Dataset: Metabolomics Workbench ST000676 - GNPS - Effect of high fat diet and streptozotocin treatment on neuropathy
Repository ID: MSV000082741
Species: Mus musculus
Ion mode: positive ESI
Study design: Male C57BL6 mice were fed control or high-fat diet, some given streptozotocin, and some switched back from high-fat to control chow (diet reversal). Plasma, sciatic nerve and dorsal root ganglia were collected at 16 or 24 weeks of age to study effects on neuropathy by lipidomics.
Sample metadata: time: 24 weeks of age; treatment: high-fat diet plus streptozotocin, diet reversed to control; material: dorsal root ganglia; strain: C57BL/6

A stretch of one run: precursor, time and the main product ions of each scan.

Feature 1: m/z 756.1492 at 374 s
• 184.0714/40%
• 264.2686/40%
• 546.5637/5%
• 558.5486/12%
• 558.5813/5%
• 571.4547/3%
• 572.4919/3%
• 576.5728/67%
• 594.5885/3%
• 615.5303/5%
• 615.5508/4%
• 696.4717/13%
• 696.4880/3%
• 738.6274/100%
• 738.6666/3%

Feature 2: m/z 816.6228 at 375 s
• 184.0721/13%
• 631.5555/12%
• 758.5695/100%
• 816.6127/25%

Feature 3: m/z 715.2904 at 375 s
• 574.4626/11%
• 574.5219/100%
• 600.4988/11%

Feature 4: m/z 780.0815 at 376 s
• 146.9805/13%
• 184.0711/45%
• 185.0752/9%
• 575.5011/31%
• 579.5353/54%
• 594.5524/14%
• 597.4869/96%
• 623.4973/68%
• 624.5145/32%
• 721.4799/100%
• 721.5474/16%
• 721.5873/12%
• 758.5685/58%
• 759.5765/68%
• 760.5446/9%
• 760.5804/40%

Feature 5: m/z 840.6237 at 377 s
• 655.5671/47%
• 699.5356/100%
• 782.5720/20%

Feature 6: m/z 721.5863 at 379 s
• 184.0730/98%
• 185.0767/16%
• 577.5185/9%
• 578.5220/100%
• 704.5307/7%
• 719.2391/4%

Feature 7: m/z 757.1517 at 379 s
• 184.0743/100%
• 185.0805/13%
• 603.5435/16%
• 755.5345/35%

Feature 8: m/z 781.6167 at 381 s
• 146.9809/1%
• 184.0718/29%
• 358.3062/1%
• 576.5271/2%
• 598.4897/5%
• 606.5723/1%
• 638.5458/1%
• 722.4520/2%
• 722.4700/2%
• 722.4943/3%
• 764.5332/2%
• 779.0512/1%
• 781.6140/100%

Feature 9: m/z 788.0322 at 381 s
• 184.0721/29%
• 185.0750/10%
• 186.0775/7%
• 603.5311/100%
• 605.5280/3%

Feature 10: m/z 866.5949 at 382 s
• 184.0729/10%
• 681.5820/78%
• 808.5857/100%
• 866.5989/79%

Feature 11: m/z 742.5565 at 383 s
• 313.2766/4%
• 314.2771/5%
• 599.5044/9%
• 600.5057/14%
• 601.5117/100%
• 627.5359/5%

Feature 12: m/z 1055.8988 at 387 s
• 184.0703/7%
• 340.3868/13%
• 340.4020/9%
• 341.3964/17%
• 534.5071/6%
• 535.5289/7%
• 536.5379/6%
• 575.4798/6%
• 575.5068/34%
• 575.5445/6%
• 696.5956/3%
• 697.5678/11%
• 697.6222/9%
• 698.5743/9%
• 698.5993/13%
• 715.6050/4%
• 716.5353/100%
• 758.5574/9%
• 758.5847/11%
• 784.5547/4%
• 784.5960/21%
• 1055.9077/72%

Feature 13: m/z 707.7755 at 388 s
• 184.0747/13%
• 340.3935/100%
• 707.7839/8%

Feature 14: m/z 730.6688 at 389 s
• 184.0726/6%
• 340.3943/100%
• 730.6743/22%

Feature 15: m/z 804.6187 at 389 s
• 184.0722/8%
• 605.5502/100%
• 746.5677/52%

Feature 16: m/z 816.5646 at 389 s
• 184.0733/6%
• 631.5654/61%
• 675.5358/52%
• 758.5691/5%
• 816.5739/100%

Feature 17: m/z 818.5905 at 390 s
• 184.0729/5%
• 185.0748/1%
• 631.5674/5%
• 632.5656/5%
• 633.5704/22%
• 638.6075/1%
• 675.5327/2%
• 675.5811/1%
• 676.5397/3%
• 677.5394/24%
• 731.6052/5%
• 759.4716/1%
• 760.5607/3%
• 760.6021/2%
• 818.5817/100%

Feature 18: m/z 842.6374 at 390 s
• 184.0730/10%
• 657.5753/22%
• 701.5521/3%
• 784.5848/100%

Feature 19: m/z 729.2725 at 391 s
• 184.0722/53%
• 264.2628/27%
• 265.2710/9%
• 266.2784/9%
• 284.2887/10%
• 339.2869/5%
• 340.3862/7%
• 390.2812/15%
• 548.5089/16%
• 548.5518/7%
• 549.4889/7%
• 549.5380/72%
• 549.5649/14%
• 551.5530/7%
• 565.5497/7%
• 566.5455/36%
• 566.5823/5%
• 567.5530/100%
• 568.8120/5%
• 588.5045/21%
• 603.5294/8%
• 603.5518/5%

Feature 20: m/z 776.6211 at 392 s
• 184.0737/17%
• 591.5383/54%
• 635.5418/3%
• 718.5752/45%
• 776.6169/100%

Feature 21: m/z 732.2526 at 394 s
• 124.9990/3%
• 184.0730/100%
• 185.0762/13%
• 714.6042/3%

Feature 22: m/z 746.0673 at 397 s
• 184.0721/34%
• 185.0767/5%
• 264.2682/16%
• 265.2709/11%
• 311.2578/6%
• 313.2736/9%
• 535.5278/6%
• 546.5291/6%
• 547.5287/27%
• 548.5328/6%
• 549.4887/14%
• 549.5428/3%
• 564.5361/6%
• 565.5391/32%
• 566.5403/6%
• 567.4979/5%
• 583.5478/3%
• 727.5908/100%
• 728.5934/23%
• 734.5695/8%
• 735.5786/7%

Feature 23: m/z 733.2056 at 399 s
• 184.0737/100%
• 185.0762/10%

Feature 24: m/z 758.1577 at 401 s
• 86.0947/3%
• 184.0726/100%
• 185.0785/7%
• 739.6111/3%
• 755.6261/3%

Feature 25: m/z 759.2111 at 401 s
• 184.0724/100%
• 185.0773/17%
• 186.0727/5%
• 605.5408/9%
• 734.5754/9%
• 735.5675/4%
• 735.5973/7%
• 740.6072/4%
• 756.5548/5%
• 757.5425/8%

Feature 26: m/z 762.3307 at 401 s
• 124.9997/6%
• 184.0725/100%
• 185.0755/41%
• 186.0765/16%
• 760.1578/6%

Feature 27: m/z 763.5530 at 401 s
• 184.0729/100%
• 185.0757/45%
• 186.0773/34%
• 187.0798/4%
• 761.1586/5%

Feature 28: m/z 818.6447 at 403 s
• 184.0725/13%
• 677.5482/9%
• 760.5849/100%

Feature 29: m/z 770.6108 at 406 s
• 184.0736/11%
• 262.2532/9%
• 560.5384/3%
• 572.5409/18%
• 574.5556/2%
• 590.5504/22%
• 608.5640/2%
• 627.5347/4%
• 628.5370/6%
• 629.5428/42%
• 752.6042/56%
• 770.6011/100%

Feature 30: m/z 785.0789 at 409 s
• 184.0721/100%
• 185.0779/9%
• 264.2683/9%
• 585.5195/4%
• 586.5919/4%
• 599.4956/4%
• 600.5228/4%
• 601.5046/5%
• 643.5492/4%
• 725.5022/8%
• 726.5176/10%
• 760.5711/5%
• 760.5914/12%
• 761.5813/7%
• 766.6526/15%
• 767.6471/6%
• 782.0913/5%
• 782.5536/13%
• 783.5645/16%
• 785.0690/13%
